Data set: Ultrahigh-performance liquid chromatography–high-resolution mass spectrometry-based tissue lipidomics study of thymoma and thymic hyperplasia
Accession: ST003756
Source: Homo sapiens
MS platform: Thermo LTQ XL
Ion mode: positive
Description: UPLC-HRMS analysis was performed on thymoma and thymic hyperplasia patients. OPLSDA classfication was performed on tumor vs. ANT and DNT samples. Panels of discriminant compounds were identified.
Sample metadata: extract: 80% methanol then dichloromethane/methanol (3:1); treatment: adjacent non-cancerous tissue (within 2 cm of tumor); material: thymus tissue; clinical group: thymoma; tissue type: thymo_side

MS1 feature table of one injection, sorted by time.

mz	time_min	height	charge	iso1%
966.371	12.84	3.0e3	-	-
662.571	12.86	1.4e4	1	41
199.970	12.86	5.2e3	-	-
429.367	12.86	4.3e3	-	-
429.376	12.86	4.2e3	-	-
762.610	12.88	3.6e3	-	-
774.636	12.90	8.4e3	-	-
161.107	12.90	3.1e3	-	-
613.559	12.91	1.8e4	-	-
198.098	12.91	8.5e3	-	-
338.321	12.91	3.8e3	-	-
640.587	12.93	2.0e4	1	44
102.126	12.93	1.0e4	-	-
429.392	12.93	8.1e3	-	-
429.418	12.93	8.0e3	-	-
384.371	12.93	5.4e3	-	-
429.435	12.93	3.3e3	-	-
617.510	12.95	1.1e4	1	44
199.965	12.95	6.3e3	-	-
494.528	12.95	4.7e3	-	-
775.639	12.95	4.3e3	-	-
799.861	12.95	3.6e3	-	-
471.450	12.95	3.0e3	-	-
338.333	12.97	7.4e3	-	-
633.484	12.97	6.4e3	1	43
111.055	12.97	3.6e3	-	-
614.561	12.97	3.2e3	-	-
126.055	13.00	7.0e3	-	-
806.604	13.07	5.4e3	1	53
199.965	13.07	5.0e3	-	-
876.682	13.07	3.4e3	-	-
663.453	13.07	2.9e3	-	-
666.602	13.09	1.8e4	1	46
659.499	13.09	5.4e3	-	-
333.334	13.09	3.0e3	-	-
643.526	13.11	8.4e3	1	35
385.342	13.12	5.5e3	-	-
704.558	13.12	3.4e3	-	-
161.071	13.12	3.2e3	-	-
151.097	13.14	3.8e3	-	-
